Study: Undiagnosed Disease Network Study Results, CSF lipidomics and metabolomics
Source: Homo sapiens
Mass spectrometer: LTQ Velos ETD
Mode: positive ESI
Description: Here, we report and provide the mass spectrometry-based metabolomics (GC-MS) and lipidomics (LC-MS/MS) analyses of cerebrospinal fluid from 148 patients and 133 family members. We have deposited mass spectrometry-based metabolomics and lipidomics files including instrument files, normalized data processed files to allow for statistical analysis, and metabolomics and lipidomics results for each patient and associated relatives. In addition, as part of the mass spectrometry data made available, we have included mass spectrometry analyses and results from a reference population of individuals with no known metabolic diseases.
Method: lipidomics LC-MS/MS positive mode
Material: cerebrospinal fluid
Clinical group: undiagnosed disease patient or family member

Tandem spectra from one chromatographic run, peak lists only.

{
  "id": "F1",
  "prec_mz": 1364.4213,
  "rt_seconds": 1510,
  "peakList": [[739.7853,1751],[1083.3313,1676],[1241.8292,1890],[1244.7993,1946],[1304.1554,4389],[1306.1523,1959],[1329.3972,1462],[1334.1339,2001],[1335.1295,1442],[1345.9816,10000]]
}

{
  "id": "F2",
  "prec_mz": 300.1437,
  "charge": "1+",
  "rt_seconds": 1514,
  "peakList": [[299.3502,2283],[300.0753,65],[300.1446,10000],[300.2472,52],[300.3537,298]]
}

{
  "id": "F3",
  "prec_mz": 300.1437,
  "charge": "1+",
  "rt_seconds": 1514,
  "peakList": [[180.0454,836],[200.1130,1633],[211.9333,1256],[218.2474,882],[245.0459,1306],[254.1908,2058],[258.2914,2015],[264.1309,752],[282.3273,10000],[283.2705,7931]]
}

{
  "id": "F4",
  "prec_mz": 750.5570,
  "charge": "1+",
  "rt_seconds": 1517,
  "peakList": [[361.2418,2998],[364.3258,1881],[387.2408,863],[390.2276,10000],[690.5240,443],[715.6049,905],[731.7815,447],[732.5695,2128],[733.5349,770]]
}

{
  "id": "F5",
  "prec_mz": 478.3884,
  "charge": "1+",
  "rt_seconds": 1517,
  "peakList": [[349.2493,1709],[391.2680,1853],[404.2590,1611],[418.3262,3489],[419.2865,3289],[420.3522,2086],[421.2390,1729],[443.2995,1589],[460.3364,10000],[461.2405,7427]]
}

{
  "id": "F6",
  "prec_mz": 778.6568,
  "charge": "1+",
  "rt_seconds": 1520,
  "peakList": [[171.1197,1307],[209.0116,2093],[221.0479,7641],[225.0059,1103],[227.0218,1362],[237.0428,10000],[239.0587,5774],[253.0377,4048],[255.0535,2183],[271.0478,1754]]
}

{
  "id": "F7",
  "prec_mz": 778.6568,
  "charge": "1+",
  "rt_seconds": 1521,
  "peakList": [[731.4756,489],[743.4813,10000],[760.5602,1166],[761.5191,2300]]
}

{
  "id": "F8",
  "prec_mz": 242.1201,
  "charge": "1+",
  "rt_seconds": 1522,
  "peakList": [[98.0477,1469],[169.0975,2563],[182.0439,6753],[184.1004,1421],[196.1284,1805],[200.0816,3994],[206.0892,1144],[224.2328,10000],[225.1832,4058],[242.1190,1936]]
}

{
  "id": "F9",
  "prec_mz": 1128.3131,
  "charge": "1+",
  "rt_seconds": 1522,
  "peakList": [[149.0448,6562],[221.0843,10000],[225.0429,5527],[281.0509,8174],[285.0096,3259],[299.0611,4446],[341.0175,7695],[342.0172,3423],[355.0697,7656],[359.0282,4243]]
}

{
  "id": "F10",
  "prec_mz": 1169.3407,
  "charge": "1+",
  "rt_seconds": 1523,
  "peakList": [[477.2913,8022],[615.3475,2181],[803.6274,1564],[831.4448,1968],[836.4000,1407],[1081.9611,1643],[1107.0564,1659],[1152.1027,10000],[1152.9420,8906],[1153.9452,1421]]
}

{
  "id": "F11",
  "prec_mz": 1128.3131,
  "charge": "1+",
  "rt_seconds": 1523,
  "peakList": [[149.0448,7158],[221.0843,10000],[225.0429,6201],[281.0511,9209],[285.0097,4338],[299.0614,5732],[341.0176,9404],[355.0699,9829],[359.0286,5767],[415.0368,3066]]
}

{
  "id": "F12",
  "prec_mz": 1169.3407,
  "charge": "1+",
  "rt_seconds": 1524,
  "peakList": [[1009.8167,2551],[1078.0588,3455],[1092.1489,3409],[1108.8904,3092],[1110.8735,2779],[1120.9731,3372],[1122.7694,3066],[1125.7905,2111],[1150.8788,10000],[1151.9581,5762]]
}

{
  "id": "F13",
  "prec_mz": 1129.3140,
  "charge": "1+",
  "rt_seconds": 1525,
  "peakList": [[149.0448,7773],[221.0842,10000],[225.0426,6338],[281.0506,8169],[299.0615,5420],[341.0177,6787],[342.0176,3938],[355.0698,6260],[356.0706,3630],[359.0278,4775]]
}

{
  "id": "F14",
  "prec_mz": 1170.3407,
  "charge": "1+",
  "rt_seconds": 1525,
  "peakList": [[837.8591,2147],[919.5859,6216],[1010.3375,2822],[1069.7147,2113],[1111.7932,3281],[1119.2759,2336],[1136.0938,2126],[1143.7761,2812],[1153.4360,3579],[1154.9102,10000]]
}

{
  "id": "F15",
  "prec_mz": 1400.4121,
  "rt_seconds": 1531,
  "peakList": [[1129.2679,775],[1350.4827,2437],[1351.2130,10000]]
}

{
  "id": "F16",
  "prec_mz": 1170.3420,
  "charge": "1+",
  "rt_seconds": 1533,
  "peakList": [[853.6644,1939],[919.5189,3549],[1058.6914,1743],[1076.9335,1766],[1097.4712,1765],[1110.8344,4300],[1113.3707,1846],[1137.5802,1697],[1152.8671,10000],[1153.7651,7218]]
}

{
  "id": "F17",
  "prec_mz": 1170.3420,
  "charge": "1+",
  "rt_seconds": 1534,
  "peakList": [[607.0410,1699],[950.8054,1680],[1058.1268,1728],[1110.0529,5135],[1112.5728,1810],[1113.8141,3298],[1114.7566,4117],[1139.8411,1694],[1152.1599,10000],[1152.8641,5626]]
}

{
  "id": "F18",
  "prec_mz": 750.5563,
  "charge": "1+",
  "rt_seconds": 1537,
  "peakList": [[364.2624,2786],[507.4317,1215],[663.3666,1292],[665.1237,1029],[692.4073,880],[715.5335,1791],[731.5438,859],[732.5611,3596],[733.5853,2307],[750.5558,10000]]
}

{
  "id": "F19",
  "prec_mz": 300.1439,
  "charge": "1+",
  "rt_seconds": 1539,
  "peakList": [[132.1078,2662],[210.1946,10000],[211.2663,3203],[223.2585,3543],[254.0459,2529],[258.1590,5451],[265.2816,2318],[268.1697,3311],[282.2302,4183],[283.1496,8636]]
}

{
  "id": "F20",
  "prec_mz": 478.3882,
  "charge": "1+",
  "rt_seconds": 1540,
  "peakList": [[297.1978,1720],[349.2192,1984],[357.2426,1547],[404.2191,1385],[418.2115,3589],[419.1550,3105],[420.3152,1611],[421.1017,1488],[460.3260,10000],[461.2534,5991]]
}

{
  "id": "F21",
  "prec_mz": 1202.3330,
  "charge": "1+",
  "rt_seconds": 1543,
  "peakList": [[149.0448,6499],[221.0844,10000],[225.0429,6172],[266.9985,3093],[281.0512,9292],[285.0092,3684],[299.0614,5840],[341.0175,7153],[355.0700,5776],[359.0284,4512]]
}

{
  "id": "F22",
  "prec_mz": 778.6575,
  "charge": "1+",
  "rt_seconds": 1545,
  "peakList": [[386.2795,490],[390.2249,597],[392.2226,942],[393.2560,1343],[394.2469,726],[731.5791,586],[743.5023,10000],[760.5016,1473],[761.5164,2003]]
}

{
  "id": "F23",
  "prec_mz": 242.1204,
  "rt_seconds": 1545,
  "peakList": [[98.0860,1237],[154.0559,1250],[169.1608,1702],[182.0585,9111],[183.0603,1849],[196.0530,2422],[200.0711,2279],[206.1795,1926],[224.0614,10000],[225.2286,3699]]
}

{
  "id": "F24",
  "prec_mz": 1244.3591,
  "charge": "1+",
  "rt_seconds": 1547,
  "peakList": [[855.9604,2550],[1054.8888,2677],[1109.5845,2282],[1114.1487,2868],[1117.5597,2555],[1160.7195,2385],[1200.6359,1973],[1209.9622,3325],[1227.0596,10000],[1228.0236,5007]]
}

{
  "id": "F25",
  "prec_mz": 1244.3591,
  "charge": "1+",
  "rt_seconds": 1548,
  "peakList": [[591.2651,1523],[799.4816,1463],[804.5829,2451],[945.9617,1727],[1154.7253,2565],[1170.9266,1757],[1207.0573,1565],[1222.6366,2007],[1226.0986,6118],[1226.9939,10000]]
}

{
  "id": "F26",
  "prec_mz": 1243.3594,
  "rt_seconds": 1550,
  "peakList": [[708.1563,592],[714.2180,523],[797.4647,780],[922.4866,532],[998.8940,588],[1055.5969,473],[1105.8048,634],[1213.5901,921],[1224.9177,10000],[1225.9508,5645]]
}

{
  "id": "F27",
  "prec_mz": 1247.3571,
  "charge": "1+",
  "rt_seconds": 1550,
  "peakList": [[654.3944,2283],[925.0251,2652],[1049.0538,2222],[1104.7539,2659],[1159.1404,3020],[1187.0857,3674],[1203.2260,3114],[1211.7598,2439],[1229.2012,10000],[1230.0483,6949]]
}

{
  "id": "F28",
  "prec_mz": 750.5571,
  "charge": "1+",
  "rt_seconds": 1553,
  "peakList": [[364.3405,2688],[390.2372,10000],[479.5144,2511],[663.3310,4232],[690.5845,4939],[692.4645,2307],[715.6371,3269],[731.7751,3065],[732.6573,8454],[733.5599,3332]]
}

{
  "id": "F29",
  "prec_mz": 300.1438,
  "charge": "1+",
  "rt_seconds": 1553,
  "peakList": [[99.0705,1385],[101.0846,877],[166.1715,1276],[195.1778,908],[241.0468,3798],[264.3232,868],[265.2526,3131],[268.2166,759],[282.1742,4110],[283.1983,10000]]
}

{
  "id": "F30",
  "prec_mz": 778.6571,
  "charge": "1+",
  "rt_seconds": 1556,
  "peakList": [[392.2012,473],[731.5331,626],[743.4772,10000],[760.5480,1144],[761.5355,2400]]
}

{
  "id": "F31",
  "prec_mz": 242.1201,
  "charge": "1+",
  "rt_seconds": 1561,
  "peakList": [[98.1059,851],[153.0959,1151],[169.0058,1974],[182.1289,10000],[184.0682,838],[196.1536,921],[200.2103,2122],[224.1430,6885],[225.1075,3823],[242.1187,1437]]
}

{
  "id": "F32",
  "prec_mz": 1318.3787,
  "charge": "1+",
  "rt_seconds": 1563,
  "peakList": [[1088.9862,2232],[1233.7697,3187],[1234.9175,3558],[1258.7776,5502],[1260.2263,7961],[1284.2976,2429],[1289.5251,3440],[1290.2117,2622],[1301.1338,10000],[1302.2968,5301]]
}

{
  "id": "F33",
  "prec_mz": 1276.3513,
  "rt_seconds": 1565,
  "peakList": [[266.9013,892],[280.9385,3276],[325.0304,1216],[326.9223,482],[340.9357,3247],[354.9572,10000],[414.9983,903],[428.9778,9204],[502.9551,4841],[577.0243,751]]
}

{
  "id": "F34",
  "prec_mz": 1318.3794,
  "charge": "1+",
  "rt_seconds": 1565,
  "peakList": [[863.3423,5257],[1119.9777,10000],[1144.2679,5670],[1165.1929,5308],[1185.6273,6061],[1226.8557,6680],[1232.9841,7585],[1262.0458,5716],[1299.8049,8287],[1301.8667,7695]]
}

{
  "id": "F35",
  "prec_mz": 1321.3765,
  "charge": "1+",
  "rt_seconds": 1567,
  "peakList": [[973.5494,3331],[1084.7568,4130],[1089.3716,3806],[1113.1058,3341],[1178.5765,8556],[1232.7616,8689],[1263.5155,5554],[1291.9622,10000],[1302.7340,5531],[1304.0344,4130]]
}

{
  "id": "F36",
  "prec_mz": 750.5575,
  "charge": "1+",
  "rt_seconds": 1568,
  "peakList": [[364.1488,10000],[365.1287,6784],[386.2677,3328],[387.2381,4257],[665.0234,3267],[692.4390,2632],[714.8939,2922],[715.5717,4509],[732.4901,9444],[733.4745,5684]]
}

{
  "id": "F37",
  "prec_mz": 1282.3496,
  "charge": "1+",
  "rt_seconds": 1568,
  "peakList": [[112.0801,9170],[121.1332,7716],[140.0721,7988],[149.0446,8279],[198.8497,10000],[300.0667,8682],[739.1212,8382],[888.9968,9625],[1077.5981,7781],[1149.9696,7767]]
}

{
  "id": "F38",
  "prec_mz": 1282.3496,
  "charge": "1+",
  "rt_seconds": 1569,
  "peakList": [[343.0667,5183],[355.2079,8011],[356.1117,8974],[357.9445,7173],[431.1451,10000],[432.1889,5701],[433.1482,5684],[505.2943,6109],[1029.7450,5796],[1264.3807,8691]]
}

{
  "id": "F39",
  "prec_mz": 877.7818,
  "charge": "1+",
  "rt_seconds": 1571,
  "peakList": [[423.2692,1022],[425.3012,1229],[451.2736,3787],[453.3035,6514],[469.2979,1753],[521.4122,833],[523.4081,10000],[683.5334,1516],[693.5303,1588],[694.5444,4082]]
}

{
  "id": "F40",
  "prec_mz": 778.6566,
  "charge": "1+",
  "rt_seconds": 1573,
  "peakList": [[392.2453,467],[731.6056,574],[743.5145,10000],[760.7750,1203],[761.5951,2095]]
}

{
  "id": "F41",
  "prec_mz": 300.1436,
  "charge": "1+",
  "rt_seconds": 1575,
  "peakList": [[171.1213,1276],[175.1738,1451],[212.0621,1847],[223.1660,2811],[254.2441,1289],[258.2407,1210],[265.1086,2108],[281.0659,2564],[282.2807,4335],[283.1490,10000]]
}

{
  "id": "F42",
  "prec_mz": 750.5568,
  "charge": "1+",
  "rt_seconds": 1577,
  "peakList": [[361.2565,2405],[364.3079,6948],[365.3615,5767],[387.2747,2402],[390.2981,8149],[663.4265,2739],[690.5410,2495],[715.6331,5395],[732.5575,10000],[733.5874,4139]]
}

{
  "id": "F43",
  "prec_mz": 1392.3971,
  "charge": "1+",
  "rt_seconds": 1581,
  "peakList": [[685.7764,1370],[1045.1918,1885],[1177.2494,1222],[1220.0592,1685],[1275.2253,1545],[1319.7267,1826],[1331.8923,1703],[1335.2180,1697],[1375.1188,10000],[1376.0878,3501]]
}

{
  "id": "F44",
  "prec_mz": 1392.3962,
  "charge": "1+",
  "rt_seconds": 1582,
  "peakList": [[575.6551,5421],[733.5406,4908],[1073.2238,3083],[1262.0466,4674],[1326.8394,10000],[1332.8309,5787],[1355.9847,4302],[1373.7231,9492],[1374.8916,9146],[1378.3170,8309]]
}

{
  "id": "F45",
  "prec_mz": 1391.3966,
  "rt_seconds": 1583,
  "peakList": [[811.2118,5687],[1049.0934,5852],[1114.0510,6098],[1295.9954,10000],[1326.0433,6888],[1329.2084,5886],[1356.7394,7955],[1372.4756,9993],[1373.2434,5185],[1373.9741,7955]]
}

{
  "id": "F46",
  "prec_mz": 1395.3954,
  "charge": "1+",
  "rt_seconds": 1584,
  "peakList": [[1060.8318,4776],[1111.7826,4489],[1143.7994,5698],[1292.1272,3427],[1334.8840,3594],[1335.6017,4559],[1341.2876,6767],[1376.9486,7121],[1378.1099,10000],[1386.8884,3851]]
}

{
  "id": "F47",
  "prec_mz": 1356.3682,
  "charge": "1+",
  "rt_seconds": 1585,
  "peakList": [[355.0853,5048],[356.0133,5650],[357.0018,9623],[429.0697,7225],[430.0791,5293],[431.0768,10000],[432.1015,6464],[433.0451,4060],[505.0328,4563],[1338.9370,6215]]
}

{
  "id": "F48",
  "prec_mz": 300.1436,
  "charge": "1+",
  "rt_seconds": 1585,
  "peakList": [[109.0963,1519],[210.1747,1370],[212.0968,2256],[246.1441,1090],[256.0082,1129],[256.9599,1492],[258.2043,2289],[266.2387,1056],[281.9878,9936],[283.1369,10000]]
}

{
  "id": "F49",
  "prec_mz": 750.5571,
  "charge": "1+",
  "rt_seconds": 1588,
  "peakList": [[361.2676,1593],[364.2650,1709],[390.2451,10000],[665.3306,1097],[690.1551,868],[692.3505,923],[714.7344,1317],[715.6570,2302],[732.3791,5767],[733.5944,1149]]
}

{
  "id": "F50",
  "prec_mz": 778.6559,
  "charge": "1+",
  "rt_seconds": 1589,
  "peakList": [[731.4665,671],[742.8726,1323],[743.5252,10000],[760.5821,1179],[761.4849,2593]]
}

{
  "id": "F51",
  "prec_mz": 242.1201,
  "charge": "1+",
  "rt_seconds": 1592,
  "peakList": [[98.0785,3711],[142.0434,1285],[169.0284,2771],[181.9337,8799],[182.8782,1877],[184.1760,1472],[200.0682,1613],[223.0859,1904],[224.0723,10000],[225.1217,3381]]
}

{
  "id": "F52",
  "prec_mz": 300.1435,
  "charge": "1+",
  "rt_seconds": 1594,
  "peakList": [[114.1092,2177],[164.1081,1755],[169.1510,1480],[179.0990,1967],[181.0664,1185],[240.0565,1670],[256.2697,1328],[257.2059,1761],[282.3098,10000],[283.3099,9223]]
}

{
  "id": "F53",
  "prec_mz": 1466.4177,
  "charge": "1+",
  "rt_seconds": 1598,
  "peakList": [[887.8337,7168],[1144.9573,1934],[1152.7177,5503],[1349.3271,3499],[1376.8207,8208],[1407.3728,3362],[1410.0975,7490],[1416.7950,1952],[1419.1052,10000],[1431.2465,3811]]
}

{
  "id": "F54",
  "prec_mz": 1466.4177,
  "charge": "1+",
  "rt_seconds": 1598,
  "peakList": [[820.4769,1905],[995.7867,1114],[1399.9166,1749],[1407.0604,2492],[1408.5682,10000],[1417.9528,2313]]
}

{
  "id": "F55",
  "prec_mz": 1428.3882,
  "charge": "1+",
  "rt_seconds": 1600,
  "peakList": [[341.0767,3191],[355.0286,10000],[356.1029,3950],[357.0338,4009],[429.1338,9819],[430.0673,7183],[431.0244,7373],[432.1151,3452],[503.0179,3845],[505.1598,4019]]
}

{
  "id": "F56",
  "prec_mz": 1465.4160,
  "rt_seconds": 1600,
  "peakList": [[813.5306,2626],[1133.3669,3490],[1147.3660,2724],[1223.3706,2995],[1405.3701,4285],[1407.2332,2971],[1411.1603,2513],[1447.0302,4795],[1447.9109,10000],[1448.8717,4145]]
}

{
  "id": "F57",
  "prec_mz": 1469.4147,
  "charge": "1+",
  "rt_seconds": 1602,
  "peakList": [[1121.2705,6150],[1184.5743,2983],[1391.1637,4332],[1395.0613,4652],[1407.0486,4193],[1408.2273,3408],[1409.2770,8800],[1409.9608,2533],[1411.0878,10000],[1451.0425,6145]]
}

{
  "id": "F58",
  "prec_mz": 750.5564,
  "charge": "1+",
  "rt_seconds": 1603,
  "peakList": [[364.1986,2747],[387.1262,2599],[663.2197,3579],[676.4497,1847],[690.5547,3610],[692.4094,2073],[715.5562,4461],[731.7128,2274],[732.5327,10000],[733.5071,2589]]
}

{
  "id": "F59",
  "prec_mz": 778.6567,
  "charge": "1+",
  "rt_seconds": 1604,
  "peakList": [[392.1733,460],[393.2002,520],[731.5772,457],[743.4966,10000],[760.5543,1215],[761.4802,2189]]
}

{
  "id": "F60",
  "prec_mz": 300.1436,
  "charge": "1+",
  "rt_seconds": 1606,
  "peakList": [[114.0838,4518],[141.9986,2219],[155.0001,1888],[168.1768,7179],[209.0164,5179],[255.0499,2139],[258.0302,3198],[267.1998,3289],[282.1009,5320],[283.0651,10000]]
}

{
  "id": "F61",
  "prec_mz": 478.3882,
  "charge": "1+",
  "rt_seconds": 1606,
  "peakList": [[343.1779,2039],[349.3099,2881],[405.3737,1409],[418.2601,3352],[419.2670,4141],[420.3019,1564],[421.2040,1534],[443.3886,2397],[460.3614,10000],[461.2843,9736]]
}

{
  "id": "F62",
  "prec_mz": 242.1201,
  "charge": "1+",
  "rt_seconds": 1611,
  "peakList": [[169.0764,1804],[181.9916,10000],[183.0274,1388],[184.0629,1959],[195.8930,2297],[200.0152,2119],[213.9745,1141],[223.1727,1631],[224.1620,8545],[225.1360,4971]]
}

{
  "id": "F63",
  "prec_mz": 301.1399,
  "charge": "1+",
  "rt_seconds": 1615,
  "peakList": [[122.9528,849],[129.1037,2503],[180.1451,771],[187.1893,952],[221.0329,1463],[227.1892,797],[240.2597,10000],[255.2137,3589],[259.2642,2521],[283.3379,4779]]
}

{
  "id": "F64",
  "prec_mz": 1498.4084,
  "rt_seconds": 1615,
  "peakList": [[324.9802,2439],[340.9037,3923],[355.0295,6572],[428.9949,7466],[503.1087,4355],[799.1763,2163],[1450.1343,2612],[1465.2245,2241],[1480.1537,10000],[1481.1395,2732]]
}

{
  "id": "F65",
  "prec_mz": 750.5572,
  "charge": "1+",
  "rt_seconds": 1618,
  "peakList": [[665.0280,2719],[687.7163,2699],[690.4704,3212],[691.6641,2320],[692.5384,4726],[714.3519,3137],[715.6384,3379],[731.7468,3632],[732.6453,10000],[733.6004,4380]]
}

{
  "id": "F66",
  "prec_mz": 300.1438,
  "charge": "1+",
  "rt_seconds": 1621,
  "peakList": [[124.0667,1552],[170.2056,1134],[210.1749,1277],[225.2835,1171],[227.1656,1524],[240.1655,2830],[241.2575,1753],[272.2342,1263],[282.0956,7163],[283.1815,10000]]
}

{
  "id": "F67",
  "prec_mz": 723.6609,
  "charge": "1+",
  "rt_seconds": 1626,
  "peakList": [[367.2518,10000],[369.3798,7124],[385.3130,7441],[539.4449,663],[663.7021,735],[687.7054,483],[688.6644,1040],[705.0861,1777],[705.7021,8198],[706.4409,2944]]
}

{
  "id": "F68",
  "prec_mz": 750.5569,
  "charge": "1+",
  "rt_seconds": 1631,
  "peakList": [[620.4566,2853],[663.5488,2606],[690.3043,8072],[692.4112,3386],[714.9244,2886],[715.7202,5304],[731.9021,6686],[732.6070,10000],[733.6638,6618],[741.9044,3070]]
}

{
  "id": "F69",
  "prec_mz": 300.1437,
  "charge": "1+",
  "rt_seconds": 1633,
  "peakList": [[126.0213,1643],[128.1141,2600],[212.2326,1345],[226.1699,3069],[239.9646,4533],[242.0344,1556],[254.1840,2659],[265.0803,1634],[282.1066,10000],[283.1255,7995]]
}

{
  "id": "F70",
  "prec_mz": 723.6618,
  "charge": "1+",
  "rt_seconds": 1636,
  "peakList": [[367.3270,1230],[369.3219,10000],[385.3995,922],[663.4469,566],[705.5341,2126],[706.5107,2257],[707.5492,563]]
}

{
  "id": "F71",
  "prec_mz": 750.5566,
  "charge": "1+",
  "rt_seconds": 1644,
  "peakList": [[560.5491,1438],[620.5375,1319],[663.6152,2388],[665.4648,1718],[690.3749,3572],[704.4720,2026],[715.6251,2547],[731.9073,2051],[732.7216,10000],[733.6464,3217]]
}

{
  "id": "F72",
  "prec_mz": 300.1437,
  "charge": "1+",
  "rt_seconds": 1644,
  "peakList": [[114.0719,1346],[125.0639,785],[136.9440,1154],[174.1222,983],[225.1444,738],[240.1179,1307],[258.1534,1175],[282.2364,7344],[283.1507,10000],[285.2830,907]]
}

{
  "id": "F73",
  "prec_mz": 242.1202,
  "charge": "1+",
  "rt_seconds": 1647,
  "peakList": [[98.1351,1498],[143.1334,762],[169.1420,2859],[182.0814,6890],[183.2345,1219],[184.0703,1709],[196.1032,1495],[200.0301,3169],[224.0684,10000],[225.1407,4280]]
}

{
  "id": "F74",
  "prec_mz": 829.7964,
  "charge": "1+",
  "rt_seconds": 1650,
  "peakList": [[523.5250,5103],[524.4785,582],[569.9723,1196],[570.5909,10000],[571.3622,1731],[812.7580,656]]
}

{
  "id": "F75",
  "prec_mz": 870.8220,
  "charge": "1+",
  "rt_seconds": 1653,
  "peakList": [[307.3176,1048],[517.5869,2227],[551.6634,1374],[599.2784,1373],[680.5757,1399],[699.4509,2025],[741.3949,915],[837.6279,1950],[851.7268,2875],[852.8645,10000]]
}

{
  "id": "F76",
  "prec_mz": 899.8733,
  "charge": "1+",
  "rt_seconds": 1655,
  "peakList": [[572.2867,1153],[576.4575,2087],[577.5129,2278],[578.5861,9099],[600.6301,1376],[839.7452,1650],[843.4956,1399],[867.2535,1208],[881.9636,10000],[882.8638,4913]]
}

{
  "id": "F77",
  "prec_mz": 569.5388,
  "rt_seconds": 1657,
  "peakList": [[123.0331,486],[134.9991,1033],[136.9869,506],[148.9629,578],[225.1097,4395],[254.2008,2563],[272.2223,10000],[299.1772,736],[328.2503,1473],[496.4547,1065]]
}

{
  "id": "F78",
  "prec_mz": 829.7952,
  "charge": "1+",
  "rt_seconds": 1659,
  "peakList": [[523.4403,1976],[524.4451,3579],[570.5345,4678],[571.4840,10000],[813.7349,632]]
}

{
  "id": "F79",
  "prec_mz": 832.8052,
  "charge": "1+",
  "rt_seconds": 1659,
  "peakList": [[523.4016,556],[524.4289,2471],[525.3937,3970],[526.3939,2996],[570.5013,1154],[571.4991,5049],[572.4851,10000],[573.4570,8594],[815.7855,1165]]
}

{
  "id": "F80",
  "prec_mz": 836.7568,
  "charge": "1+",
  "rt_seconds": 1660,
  "peakList": [[523.4721,442],[524.4758,987],[546.4579,851],[570.5475,851],[571.5504,2326],[572.5539,1023],[592.5288,797],[593.5323,2211],[594.5362,1070],[836.7601,10000]]
}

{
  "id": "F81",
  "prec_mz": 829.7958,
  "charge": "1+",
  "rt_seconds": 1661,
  "peakList": [[95.0852,721],[109.1009,463],[225.2210,1108],[272.2963,742],[523.4713,4651],[570.5469,10000]]
}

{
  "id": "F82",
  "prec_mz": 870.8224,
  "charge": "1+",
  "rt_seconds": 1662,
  "peakList": [[425.3891,2323],[551.6360,5677],[739.3739,3555],[740.3809,3999],[812.9065,2969],[815.8823,2601],[824.9042,4180],[852.5789,10000],[853.1820,2707],[853.9641,3537]]
}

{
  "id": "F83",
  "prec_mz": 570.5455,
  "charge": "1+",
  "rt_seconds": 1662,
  "peakList": [[123.0803,599],[135.0731,1099],[149.0583,606],[225.1995,4918],[226.2060,1048],[255.3051,699],[272.3001,10000],[299.2705,1723],[328.3448,1969],[496.5640,928]]
}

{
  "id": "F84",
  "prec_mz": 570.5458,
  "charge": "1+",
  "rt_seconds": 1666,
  "peakList": [[135.0229,1314],[149.0482,700],[225.1346,5152],[254.2325,2856],[271.2011,1145],[272.2317,10000],[299.1786,2041],[328.3013,1883],[496.4193,1192],[553.3313,1688]]
}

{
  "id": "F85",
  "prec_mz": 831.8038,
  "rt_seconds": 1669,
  "peakList": [[523.4958,1134],[524.4543,3271],[525.4388,3340],[570.5070,2793],[571.5502,8394],[572.5186,10000],[814.7148,944]]
}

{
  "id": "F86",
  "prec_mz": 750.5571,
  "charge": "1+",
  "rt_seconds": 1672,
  "peakList": [[361.2338,2352],[364.1922,4695],[365.1091,1628],[387.2135,2424],[390.1013,10000],[663.3787,1682],[690.2816,2744],[692.4005,1787],[732.4645,7436],[733.4425,2167]]
}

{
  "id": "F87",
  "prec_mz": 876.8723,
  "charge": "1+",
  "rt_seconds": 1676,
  "peakList": [[569.8605,825],[570.4940,10000],[571.4485,581],[577.4332,693],[617.5771,5039],[859.7333,1467]]
}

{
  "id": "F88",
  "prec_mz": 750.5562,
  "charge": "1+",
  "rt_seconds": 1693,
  "peakList": [[364.2654,4209],[387.1978,1552],[392.2189,1538],[663.5494,1810],[678.6619,10000],[690.5255,1566],[692.3392,2622],[731.8954,2891],[732.5470,7441],[733.5093,3086]]
}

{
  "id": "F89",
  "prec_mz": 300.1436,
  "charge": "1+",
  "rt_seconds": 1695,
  "peakList": [[98.1172,2330],[114.0504,2093],[168.1090,1891],[200.1267,2123],[240.2872,2781],[245.1478,2238],[264.2020,1968],[282.1878,10000],[283.1140,8808],[283.7228,3315]]
}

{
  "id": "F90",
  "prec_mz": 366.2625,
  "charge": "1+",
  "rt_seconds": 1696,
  "peakList": [[123.0655,985],[279.0851,1260],[292.2218,1125],[306.1523,2100],[309.1320,1794],[324.2623,1742],[330.3167,1295],[331.2906,1473],[348.2262,10000],[349.2563,6226]]
}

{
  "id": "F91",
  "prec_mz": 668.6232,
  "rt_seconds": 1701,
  "peakList": [[283.2910,1600],[311.2620,1589],[369.2585,3439],[370.2475,10000],[371.3542,5877],[609.3024,1133],[611.2484,1091],[633.5321,1921],[650.5684,3381],[651.4859,3262]]
}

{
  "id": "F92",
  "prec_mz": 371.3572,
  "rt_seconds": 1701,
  "peakList": [[135.1164,120],[147.1173,105],[148.1200,167],[162.1359,184],[176.1512,102],[216.1824,97],[244.2136,132],[245.2172,101],[260.2451,145],[371.3581,10000]]
}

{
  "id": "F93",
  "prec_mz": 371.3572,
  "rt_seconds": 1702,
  "peakList": [[162.0876,6177],[204.1928,4856],[234.2481,6095],[244.2274,10000],[245.2425,5126],[258.2172,5399],[259.2320,6284],[260.2352,6073],[288.3186,5185],[289.2667,5078]]
}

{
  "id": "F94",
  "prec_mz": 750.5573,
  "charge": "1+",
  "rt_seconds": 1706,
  "peakList": [[381.3363,1445],[507.5071,1590],[663.5860,2654],[690.5240,1773],[692.6129,2003],[715.2994,1629],[716.1298,2073],[731.7161,2242],[732.6367,10000],[733.5253,5987]]
}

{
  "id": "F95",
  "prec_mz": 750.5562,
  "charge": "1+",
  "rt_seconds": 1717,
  "peakList": [[381.2262,5428],[382.3132,1568],[665.3588,3220],[689.5833,1809],[690.5013,4536],[692.1779,3241],[715.5161,2029],[731.4794,1868],[732.4423,10000],[733.4874,3672]]
}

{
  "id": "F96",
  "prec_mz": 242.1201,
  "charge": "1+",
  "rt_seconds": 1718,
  "peakList": [[98.1283,653],[154.1730,663],[169.1514,1866],[182.0120,10000],[183.1001,930],[196.1533,1317],[197.0550,1100],[200.0306,1774],[224.1305,7993],[225.1044,3843]]
}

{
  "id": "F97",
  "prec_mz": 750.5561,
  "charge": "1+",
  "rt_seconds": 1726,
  "peakList": [[665.2194,3322],[676.3194,2658],[690.5200,3357],[691.5286,2922],[692.3818,5018],[714.5383,4194],[715.5532,2651],[731.5720,2929],[732.4498,10000],[733.4827,7206]]
}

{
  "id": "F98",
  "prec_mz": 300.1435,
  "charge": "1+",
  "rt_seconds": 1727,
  "peakList": [[137.9052,2423],[168.1765,1511],[208.1014,1097],[240.1358,1062],[240.9371,1186],[242.1648,1465],[243.0257,1704],[255.1512,1357],[282.1845,6644],[283.2007,10000]]
}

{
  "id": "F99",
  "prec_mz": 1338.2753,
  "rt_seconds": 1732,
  "peakList": [[680.6039,10000],[865.5834,1057],[1009.8456,1057],[1085.8555,1375],[1164.2562,1506],[1184.4204,1543],[1278.0365,3367],[1303.1144,1248],[1309.0326,2358],[1320.7402,5586]]
}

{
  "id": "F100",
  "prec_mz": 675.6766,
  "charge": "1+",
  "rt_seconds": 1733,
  "peakList": [[369.2516,10000],[657.4689,1958],[658.5707,451]]
}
